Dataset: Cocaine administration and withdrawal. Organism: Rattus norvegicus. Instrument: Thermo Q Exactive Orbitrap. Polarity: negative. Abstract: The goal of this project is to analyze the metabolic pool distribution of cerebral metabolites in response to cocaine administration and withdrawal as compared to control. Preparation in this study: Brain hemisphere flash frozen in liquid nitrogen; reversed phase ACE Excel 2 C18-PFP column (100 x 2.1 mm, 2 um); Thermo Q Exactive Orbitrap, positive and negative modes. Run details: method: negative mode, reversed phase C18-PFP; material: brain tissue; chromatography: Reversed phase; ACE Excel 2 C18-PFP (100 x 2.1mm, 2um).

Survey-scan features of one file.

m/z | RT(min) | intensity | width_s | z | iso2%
174.1 | 3.27 | 8.4e3 | 2 | - | -
337.2 | 3.28 | 1.4e4 | 2 | 1 | 9
197.1 | 3.31 | 8.3e3 | 3 | - | -
322.2 | 3.31 | 8.1e3 | 2 | - | -
341.1 | 3.31 | 5.2e3 | 5 | - | -
989.8 | 3.33 | 5.7e3 | 4 | - | -
476.2 | 3.33 | 1.1e4 | 2 | 1 | -
243.2 | 3.33 | 1.0e4 | 2 | - | -
240.1 | 3.33 | 5.9e3 | 2 | - | -
780.4 | 3.33 | 5.6e3 | 2 | 1 | -
914.3 | 3.34 | 8.0e3 | 2 | - | -
815.8 | 3.35 | 1.3e4 | 2 | - | -
863.4 | 3.35 | 6.9e3 | 3 | - | -
986.6 | 3.36 | 8.5e3 | 4 | 1 | -
405.2 | 3.36 | 7.2e3 | 2 | 1 | -
359.3 | 3.36 | 6.5e3 | 3 | - | -
867.5 | 3.37 | 1.3e4 | 2 | 1 | -
995.3 | 3.37 | 1.0e4 | 3 | - | -
304.1 | 3.37 | 2.8e4 | 2 | 1 | 9
350.2 | 3.37 | 2.7e4 | 2 | - | -
493.4 | 3.37 | 6.5e3 | 3 | - | -
314.2 | 3.37 | 6.2e3 | 4 | - | -
326.2 | 3.37 | 5.4e3 | 3 | - | -
372.4 | 3.37 | 5.3e3 | 3 | - | -
796.8 | 3.38 | 9.0e3 | 4 | - | -
431.2 | 3.39 | 1.7e4 | 2 | 1 | -
597.4 | 3.39 | 8.5e3 | 2 | - | -
460.2 | 3.40 | 1.3e4 | 2 | 1 | -
292.2 | 3.40 | 1.1e4 | 2 | 1 | -
190.1 | 3.40 | 8.9e3 | 2 | - | -
322.2 | 3.40 | 9.9e3 | 2 | - | -
633.5 | 3.40 | 5.6e3 | 6 | - | -
329.2 | 3.41 | 8.9e3 | 2 | - | -
488.2 | 3.41 | 8.7e3 | 2 | - | -
619.4 | 3.41 | 6.4e3 | 1 | - | -
815.9 | 3.41 | 5.4e3 | 2 | - | -
605.2 | 3.41 | 5.2e3 | 5 | - | -
564.1 | 3.42 | 5.1e3 | 3 | - | -
815.1 | 3.43 | 6.0e3 | 2 | - | -
773.8 | 3.44 | 1.6e4 | 3 | - | -
324.2 | 3.44 | 1.3e4 | 2 | 1 | -
281.2 | 3.44 | 1.0e4 | 2 | - | -
828.7 | 3.44 | 7.5e3 | 2 | 1 | -
783.1 | 3.44 | 5.4e3 | 5 | - | -
774.3 | 3.45 | 1.9e4 | 3 | - | -
978.1 | 3.45 | 9.8e3 | 3 | - | -
619.1 | 3.45 | 6.7e3 | 2 | - | -
851.5 | 3.45 | 6.1e3 | 3 | - | -
866.6 | 3.46 | 4.6e4 | 2 | 1 | -
978.8 | 3.46 | 2.7e4 | 2 | 1 | -
937.8 | 3.46 | 2.0e4 | 2 | - | -
952.2 | 3.46 | 1.6e4 | 2 | 1 | -
990.4 | 3.46 | 1.6e4 | 3 | 1 | -
948.2 | 3.46 | 1.1e4 | 2 | - | -
924.9 | 3.46 | 1.0e4 | 3 | - | -
809.8 | 3.46 | 8.3e3 | 4 | - | -
577.6 | 3.46 | 6.7e3 | 2 | - | -
752.5 | 3.46 | 6.6e3 | 2 | - | -
944.8 | 3.46 | 6.0e3 | 3 | - | -
634.5 | 3.46 | 5.8e3 | 2 | - | -
824.8 | 3.47 | 2.8e4 | 2 | 1 | -
906.1 | 3.47 | 2.4e4 | 3 | 1 | -
989.8 | 3.47 | 1.3e4 | 2 | - | -
381.3 | 3.47 | 8.8e3 | 2 | 1 | -
934.9 | 3.47 | 8.1e3 | 5 | - | -
948.7 | 3.47 | 6.9e3 | 4 | 1 | -
654.5 | 3.47 | 6.0e3 | 4 | - | -
966.7 | 3.47 | 5.9e3 | 5 | 1 | -
770.4 | 3.47 | 5.8e3 | 2 | 1 | -
997.7 | 3.47 | 5.5e3 | 3 | 1 | -
946.6 | 3.47 | 5.2e3 | 7 | - | -
962.8 | 3.47 | 5.0e3 | 3 | - | -
935.2 | 3.48 | 1.1e4 | 3 | - | -
659.6 | 3.48 | 7.2e3 | 3 | - | -
279.3 | 3.48 | 7.0e3 | 3 | - | -
764.0 | 3.48 | 6.6e3 | 2 | 1 | -
917.2 | 3.48 | 6.4e3 | 5 | - | -
386.3 | 3.48 | 8.8e3 | 2 | - | -
328.5 | 3.48 | 5.9e3 | 4 | - | -
329.2 | 3.49 | 4.5e4 | 2 | 1 | 7
938.6 | 3.49 | 9.4e3 | 3 | - | -
708.5 | 3.49 | 9.0e3 | 2 | - | -
608.3 | 3.49 | 5.3e3 | 1 | - | -
727.4 | 3.50 | 1.0e4 | 2 | - | -
581.5 | 3.50 | 1.0e4 | 2 | - | -
792.0 | 3.50 | 7.5e3 | 4 | - | -
759.3 | 3.51 | 6.2e3 | 3 | 1 | -
848.8 | 3.51 | 6.1e3 | 4 | - | -
144.1 | 3.52 | 6.6e3 | 2 | - | -
323.1 | 3.52 | 6.4e3 | 3 | - | -
964.6 | 3.52 | 4.3e4 | 2 | - | -
578.5 | 3.52 | 3.6e4 | 2 | - | -
849.8 | 3.52 | 1.1e4 | 2 | - | -
195.1 | 3.52 | 9.5e3 | 3 | - | -
372.3 | 3.52 | 8.0e3 | 3 | - | -
239.0 | 3.52 | 7.1e3 | 4 | - | -
778.1 | 3.52 | 5.4e3 | 3 | - | -
979.0 | 3.53 | 6.0e3 | 4 | - | -
801.6 | 3.53 | 5.5e3 | 3 | - | -
619.2 | 3.54 | 3.3e4 | 2 | - | -
375.1 | 3.54 | 1.7e4 | 2 | - | -
708.4 | 3.54 | 1.1e4 | 2 | 1 | -
872.9 | 3.54 | 1.1e4 | 4 | 1 | -
415.2 | 3.54 | 6.9e3 | 2 | 1 | -
933.5 | 3.55 | 7.5e3 | 2 | - | -
922.3 | 3.55 | 7.1e3 | 2 | 1 | -
431.3 | 3.55 | 5.7e3 | 2 | 1 | -
370.3 | 3.55 | 5.5e3 | 2 | - | -
377.2 | 3.56 | 6.8e3 | 2 | 1 | -
360.1 | 3.56 | 5.9e3 | 2 | - | -
655.0 | 3.56 | 5.3e3 | 4 | - | -
900.7 | 3.56 | 6.8e3 | 3 | - | -
228.3 | 3.56 | 5.4e3 | 3 | - | -
159.1 | 3.57 | 6.3e3 | 2 | - | -
669.3 | 3.57 | 6.1e3 | 4 | 1 | -
748.1 | 3.58 | 2.0e4 | 2 | 1 | -
375.0 | 3.59 | 1.4e4 | 2 | 1 | -
638.9 | 3.59 | 1.1e4 | 3 | - | -
598.2 | 3.59 | 9.2e3 | 2 | - | -
997.7 | 3.59 | 7.4e3 | 2 | - | -
798.8 | 3.60 | 2.7e4 | 3 | 1 | -
958.6 | 3.60 | 5.3e3 | 2 | - | -
457.3 | 3.61 | 7.9e3 | 2 | - | -
990.8 | 3.61 | 5.3e3 | 3 | - | -
527.0 | 3.62 | 2.3e4 | 2 | 1 | -
487.4 | 3.62 | 1.8e4 | 3 | 1 | -
473.4 | 3.62 | 1.5e4 | 2 | 1 | -
489.4 | 3.62 | 7.2e3 | 2 | 1 | -
865.3 | 3.63 | 1.7e4 | 4 | 1 | -
777.2 | 3.63 | 6.1e3 | 2 | - | -
794.6 | 3.64 | 7.4e3 | 3 | 1 | -
428.3 | 3.65 | 8.0e3 | 4 | - | -
777.7 | 3.65 | 7.2e3 | 3 | - | -
894.8 | 3.65 | 6.4e3 | 2 | - | -
806.1 | 3.65 | 5.3e3 | 3 | - | -
816.5 | 3.65 | 5.3e3 | 4 | - | -
321.2 | 3.65 | 5.2e3 | 3 | - | -
410.3 | 3.67 | 3.5e4 | 2 | 1 | -
271.0 | 3.67 | 1.4e4 | 2 | 1 | -
243.1 | 3.67 | 1.1e4 | 4 | 1 | -
336.3 | 3.67 | 6.2e3 | 2 | - | -
279.2 | 3.67 | 5.0e3 | 3 | - | -
856.7 | 3.68 | 8.7e3 | 4 | 1 | -
587.4 | 3.68 | 7.4e3 | 3 | 1 | -
221.2 | 3.68 | 6.7e3 | 3 | 1 | -
955.4 | 3.68 | 6.6e3 | 4 | 1 | -
926.7 | 3.69 | 1.5e4 | 3 | 1 | -
903.5 | 3.69 | 1.4e4 | 3 | 1 | 23
986.3 | 3.69 | 8.6e3 | 4 | 1 | -
944.8 | 3.70 | 2.3e4 | 3 | 1 | 17
935.3 | 3.70 | 1.0e4 | 5 | - | -
728.8 | 3.70 | 7.6e3 | 2 | - | -
955.7 | 3.70 | 7.4e3 | 3 | 1 | -
730.6 | 3.70 | 5.3e3 | 2 | - | -
405.3 | 3.70 | 2.0e4 | 3 | 1 | 14
197.1 | 3.70 | 7.1e3 | 2 | - | -
143.1 | 3.71 | 2.1e4 | 6 | - | -
969.0 | 3.71 | 1.4e4 | 3 | 1 | -
694.5 | 3.71 | 1.4e4 | 3 | - | -
726.8 | 3.72 | 3.9e4 | 2 | 1 | -
745.3 | 3.72 | 1.4e4 | 3 | - | -
969.3 | 3.72 | 1.0e4 | 3 | 1 | -
993.9 | 3.72 | 9.9e3 | 2 | 1 | 20
581.2 | 3.72 | 8.4e3 | 3 | - | -
622.2 | 3.72 | 8.0e3 | 1 | - | -
380.2 | 3.72 | 5.3e3 | 2 | - | -
777.5 | 3.73 | 2.6e4 | 2 | - | -
358.2 | 3.73 | 7.9e3 | 2 | - | -
651.7 | 3.73 | 5.9e3 | 3 | - | -
257.2 | 3.74 | 3.9e4 | 2 | 1 | 5
806.2 | 3.74 | 1.5e4 | 3 | - | -
879.3 | 3.74 | 1.1e4 | 3 | 1 | 15
905.8 | 3.75 | 8.7e3 | 3 | 1 | -
283.2 | 3.75 | 8.4e3 | 2 | - | -
905.0 | 3.75 | 7.8e3 | 3 | - | -
720.3 | 3.75 | 6.0e3 | 3 | 1 | -
755.2 | 3.76 | 1.1e4 | 3 | 1 | -
241.1 | 3.78 | 2.4e4 | 2 | 1 | -
802.2 | 3.78 | 1.1e4 | 3 | - | -
948.3 | 3.78 | 7.5e3 | 3 | 1 | -
959.0 | 3.78 | 5.4e3 | 2 | - | -
202.1 | 3.78 | 5.4e3 | 3 | - | -
866.0 | 3.78 | 6.0e3 | 4 | 1 | -
947.5 | 3.78 | 5.5e3 | 3 | - | -
974.7 | 3.79 | 1.0e4 | 2 | - | -
984.7 | 3.79 | 7.9e3 | 3 | 1 | -
973.8 | 3.80 | 3.3e4 | 3 | 1 | -
871.9 | 3.80 | 6.7e3 | 4 | - | -
734.2 | 3.80 | 6.3e3 | 2 | - | -
892.2 | 3.80 | 5.1e3 | 2 | 1 | -
614.8 | 3.81 | 3.6e4 | 2 | - | -
969.3 | 3.81 | 1.6e4 | 3 | 1 | -
980.3 | 3.81 | 7.7e3 | 3 | 1 | -
995.5 | 3.81 | 5.8e3 | 4 | 1 | -
869.6 | 3.82 | 1.7e4 | 3 | 1 | -
615.5 | 3.82 | 1.4e4 | 3 | - | -
820.1 | 3.82 | 1.2e4 | 2 | 1 | -
457.2 | 3.83 | 3.8e4 | 2 | 1 | 13
610.6 | 3.83 | 7.9e3 | 3 | - | -
764.2 | 3.83 | 7.0e3 | 2 | - | -
964.0 | 3.83 | 7.6e3 | 4 | - | -
666.4 | 3.83 | 7.4e3 | 4 | - | -
665.8 | 3.84 | 4.1e4 | 3 | - | -
887.9 | 3.84 | 2.3e4 | 2 | - | -
532.4 | 3.84 | 1.0e4 | 2 | - | -
558.4 | 3.84 | 5.0e3 | 3 | - | -
281.2 | 3.85 | 1.6e4 | 3 | 1 | -
601.4 | 3.85 | 1.1e4 | 2 | 1 | 18
698.1 | 3.85 | 5.6e3 | 4 | - | -
698.5 | 3.85 | 5.5e3 | 7 | - | -
249.1 | 3.86 | 9.5e3 | 3 | - | -
494.2 | 3.86 | 9.1e3 | 2 | 1 | -
987.8 | 3.87 | 3.0e4 | 2 | 1 | -
364.2 | 3.87 | 2.4e4 | 3 | 1 | -
998.7 | 3.87 | 1.5e4 | 3 | 1 | -
941.0 | 3.87 | 8.5e3 | 3 | - | -
279.2 | 3.87 | 6.2e3 | 3 | - | -
312.2 | 3.87 | 5.6e3 | 2 | - | -
762.4 | 3.87 | 1.9e4 | 2 | - | -
610.0 | 3.87 | 1.8e4 | 2 | - | -
749.0 | 3.87 | 1.2e4 | 4 | 1 | -
363.3 | 3.87 | 1.0e4 | 2 | - | -
570.4 | 3.87 | 8.7e3 | 2 | 1 | -
317.2 | 3.87 | 6.4e3 | 2 | - | -
346.1 | 3.88 | 2.0e4 | 2 | 1 | -
651.0 | 3.88 | 1.1e4 | 3 | 1 | -
477.4 | 3.89 | 3.4e4 | 2 | 1 | 15
499.4 | 3.89 | 8.2e3 | 3 | 1 | -
430.3 | 3.89 | 7.5e3 | 3 | 1 | -
238.2 | 3.89 | 5.3e3 | 2 | - | -
813.5 | 3.90 | 7.2e3 | 3 | - | -
513.2 | 3.90 | 5.7e3 | 2 | - | -
796.7 | 3.91 | 2.1e4 | 3 | - | -
250.3 | 3.91 | 6.2e3 | 3 | - | -
250.9 | 3.92 | 8.7e3 | 3 | - | -
912.6 | 3.92 | 5.1e3 | 1 | - | -
373.3 | 3.92 | 1.0e4 | 2 | - | -
586.3 | 3.92 | 9.4e3 | 4 | - | -
309.1 | 3.92 | 7.5e3 | 2 | - | -
350.2 | 3.92 | 7.3e3 | 3 | - | -
961.5 | 3.92 | 6.8e3 | 4 | - | -
790.5 | 3.92 | 6.1e3 | 3 | - | -
809.4 | 3.92 | 5.7e3 | 3 | - | -
647.6 | 3.93 | 3.0e4 | 2 | - | -
863.8 | 3.93 | 2.1e4 | 2 | - | -
592.7 | 3.93 | 1.2e4 | 2 | 1 | -
692.5 | 3.93 | 8.4e3 | 3 | 1 | -
150.0 | 3.93 | 8.3e3 | 2 | - | -
648.3 | 3.93 | 6.9e3 | 3 | - | -
897.3 | 3.93 | 6.8e3 | 2 | - | -
198.2 | 3.93 | 5.9e3 | 2 | - | -
483.3 | 3.94 | 9.9e3 | 2 | - | -
597.6 | 3.94 | 8.1e3 | 2 | - | -
853.3 | 3.95 | 1.2e4 | 2 | - | -
585.8 | 3.95 | 5.7e3 | 4 | - | -
544.0 | 3.96 | 2.1e4 | 3 | - | -
849.8 | 3.96 | 1.1e4 | 2 | - | -
690.3 | 3.96 | 5.1e3 | 4 | - | -
907.1 | 3.96 | 4.7e4 | 4 | 1 | -
975.0 | 3.96 | 2.9e4 | 2 | 1 | -
980.7 | 3.96 | 2.8e4 | 4 | 1 | 10
731.2 | 3.97 | 3.8e4 | 2 | - | -
265.1 | 3.97 | 1.5e4 | 2 | 1 | -
584.7 | 3.97 | 1.3e4 | 3 | - | -
991.7 | 3.97 | 8.6e3 | 3 | 1 | -
242.2 | 3.98 | 1.9e4 | 3 | 1 | -
469.2 | 3.98 | 5.3e3 | 2 | - | -
274.2 | 3.99 | 1.8e4 | 2 | 1 | -
444.4 | 4.00 | 1.4e4 | 2 | 1 | -
298.1 | 4.00 | 1.2e4 | 2 | 1 | -
896.8 | 4.00 | 8.4e3 | 4 | - | -
250.7 | 4.00 | 5.4e3 | 3 | - | -
403.3 | 4.00 | 5.1e3 | 2 | - | -
863.0 | 4.01 | 9.6e3 | 2 | - | -
850.3 | 4.02 | 8.3e3 | 1 | - | -
646.9 | 4.02 | 5.6e3 | 3 | - | -
335.1 | 4.02 | 5.1e3 | 4 | - | -
392.3 | 4.03 | 1.9e4 | 2 | 1 | -
883.6 | 4.04 | 3.2e4 | 3 | 1 | 21
766.4 | 4.04 | 2.1e4 | 2 | - | -
568.2 | 4.05 | 5.5e3 | 2 | - | -
781.0 | 4.05 | 5.5e3 | 4 | - | -
757.8 | 4.05 | 1.2e4 | 3 | - | -
760.5 | 4.05 | 5.8e3 | 3 | - | -
332.1 | 4.06 | 2.6e4 | 2 | 1 | -
442.3 | 4.06 | 1.7e4 | 2 | 1 | -
794.6 | 4.06 | 9.4e3 | 3 | - | -
757.5 | 4.06 | 7.5e3 | 2 | - | -
734.2 | 4.06 | 5.6e3 | 3 | - | -
940.3 | 4.07 | 9.0e3 | 4 | 1 | -
939.2 | 4.07 | 6.5e3 | 2 | - | -
827.6 | 4.07 | 6.2e3 | 2 | - | -
297.4 | 4.07 | 5.8e3 | 3 | - | -
568.8 | 4.07 | 5.8e3 | 2 | - | -
755.4 | 4.07 | 5.1e3 | 3 | - | -
978.6 | 4.07 | 1.4e4 | 3 | 1 | -
204.1 | 4.07 | 8.7e3 | 2 | - | -
253.1 | 4.07 | 8.5e3 | 2 | - | -
317.2 | 4.07 | 8.1e3 | 2 | - | -
733.7 | 4.07 | 7.1e3 | 3 | - | -
369.1 | 4.08 | 5.1e3 | 3 | - | -
155.2 | 4.09 | 1.6e4 | 2 | - | -
271.2 | 4.10 | 1.2e4 | 2 | - | -
705.8 | 4.10 | 6.8e3 | 2 | - | -
637.2 | 4.10 | 1.1e4 | 3 | - | -
984.8 | 4.10 | 9.0e3 | 2 | 1 | -
531.3 | 4.11 | 3.3e4 | 3 | 1 | 20
321.2 | 4.11 | 1.4e4 | 2 | 1 | -
593.1 | 4.11 | 1.1e4 | 3 | 1 | -
614.9 | 4.11 | 1.0e4 | 3 | - | -
401.3 | 4.11 | 7.1e3 | 3 | 1 | -
706.4 | 4.11 | 6.4e3 | 2 | - | -
458.3 | 4.11 | 5.8e3 | 2 | - | -
607.3 | 4.11 | 5.2e3 | 5 | 1 | -
773.8 | 4.12 | 9.0e3 | 1 | 1 | -
571.2 | 4.12 | 8.2e3 | 2 | 1 | -
274.1 | 4.13 | 3.8e4 | 2 | 1 | -
838.9 | 4.13 | 1.4e4 | 2 | - | -
297.2 | 4.13 | 8.5e3 | 3 | - | -
443.4 | 4.13 | 8.0e3 | 2 | - | -
815.5 | 4.13 | 5.5e3 | 3 | 1 | -
616.2 | 4.14 | 1.2e4 | 2 | 1 | -
141.0 | 4.14 | 1.1e4 | 2 | - | -
442.3 | 4.14 | 1.1e4 | 2 | - | -
305.2 | 4.14 | 8.5e3 | 2 | - | -
767.6 | 4.14 | 6.1e3 | 3 | - | -
544.4 | 4.14 | 5.5e3 | 3 | 1 | -
682.2 | 4.14 | 5.1e3 | 3 | 1 | -
594.3 | 4.14 | 3.3e4 | 2 | 1 | -
296.6 | 4.14 | 1.3e4 | 3 | - | -
700.8 | 4.14 | 8.3e3 | 3 | - | -
294.1 | 4.14 | 8.2e3 | 2 | - | -
197.1 | 4.14 | 7.4e3 | 2 | - | -
681.5 | 4.14 | 5.1e3 | 4 | 1 | -
768.4 | 4.15 | 7.5e3 | 4 | - | -
296.3 | 4.15 | 7.0e3 | 3 | - | -
417.2 | 4.15 | 5.3e3 | 2 | - | -
395.1 | 4.15 | 5.2e3 | 2 | - | -
410.3 | 4.17 | 2.4e4 | 2 | 1 | 19
127.1 | 4.17 | 5.2e3 | 3 | - | -
466.3 | 4.17 | 1.5e4 | 2 | 1 | -
228.6 | 4.17 | 8.0e3 | 4 | - | -
791.3 | 4.19 | 1.1e4 | 3 | 1 | -
589.3 | 4.19 | 9.5e3 | 3 | 1 | -
528.5 | 4.19 | 6.4e3 | 4 | 1 | -
314.2 | 4.19 | 5.9e3 | 3 | - | -
484.3 | 4.19 | 5.5e3 | 3 | - | -
983.4 | 4.20 | 6.4e3 | 4 | - | -
235.2 | 4.21 | 6.8e3 | 3 | - | -
535.3 | 4.21 | 5.5e3 | 3 | - | -
471.4 | 4.21 | 2.5e4 | 3 | 1 | 13
385.1 | 4.21 | 1.4e4 | 2 | 1 | 21
257.2 | 4.21 | 1.1e4 | 2 | 1 | -
493.3 | 4.21 | 8.3e3 | 3 | - | -
558.7 | 4.21 | 5.2e3 | 3 | - | -
446.4 | 4.22 | 4.2e4 | 2 | 1 | -
468.3 | 4.22 | 9.6e3 | 2 | 1 | -
307.3 | 4.23 | 6.3e3 | 3 | - | -
327.2 | 4.23 | 5.2e3 | 4 | - | -
297.3 | 4.24 | 6.2e3 | 2 | - | -
414.4 | 4.25 | 4.4e4 | 3 | 1 | 8
436.3 | 4.25 | 7.5e3 | 4 | - | -
206.8 | 4.25 | 7.4e3 | 4 | - | -
224.2 | 4.25 | 6.7e3 | 2 | - | -
804.6 | 4.26 | 1.5e4 | 2 | - | -
602.8 | 4.26 | 1.1e4 | 2 | 1 | -
356.6 | 4.26 | 6.4e3 | 19 | - | -
413.3 | 4.27 | 2.2e4 | 2 | - | -
804.0 | 4.27 | 1.7e4 | 2 | - | -
279.3 | 4.27 | 9.8e3 | 2 | - | -
357.3 | 4.28 | 3.4e4 | 2 | 1 | -
379.3 | 4.28 | 7.5e3 | 2 | 1 | -
281.2 | 4.29 | 2.1e4 | 5 | 1 | -
431.2 | 4.29 | 1.9e4 | 2 | 1 | -
571.7 | 4.30 | 5.6e3 | 5 | - | -
549.4 | 4.31 | 3.7e4 | 2 | 1 | 10
571.2 | 4.31 | 9.1e3 | 2 | - | -
274.3 | 4.31 | 6.5e3 | 2 | - | -
329.2 | 4.31 | 6.1e3 | 3 | - | -
347.2 | 4.32 | 1.2e4 | 2 | - | -
471.4 | 4.32 | 9.2e3 | 2 | - | -
348.4 | 4.32 | 5.0e3 | 3 | - | -
494.8 | 4.32 | 5.3e3 | 4 | - | -
487.3 | 4.33 | 1.4e4 | 2 | 1 | -
404.3 | 4.33 | 6.5e3 | 2 | 1 | -
314.1 | 4.34 | 1.3e4 | 2 | 1 | -
464.4 | 4.34 | 5.1e3 | 5 | - | -
414.3 | 4.35 | 1.3e4 | 3 | 1 | -
410.2 | 4.35 | 1.2e4 | 2 | 1 | -
423.3 | 4.35 | 8.9e3 | 3 | 1 | -
744.9 | 4.36 | 9.5e3 | 2 | - | -
226.1 | 4.37 | 1.1e4 | 2 | - | -
351.2 | 4.37 | 9.9e3 | 3 | 1 | -
252.1 | 4.37 | 9.3e3 | 3 | - | -
329.3 | 4.37 | 8.6e3 | 2 | - | -
373.1 | 4.37 | 5.1e3 | 4 | - | -
242.2 | 4.38 | 7.6e3 | 2 | - | -
360.2 | 4.38 | 6.6e3 | 4 | - | -
342.1 | 4.38 | 5.9e3 | 3 | - | -
357.1 | 4.39 | 6.8e3 | 6 | - | -
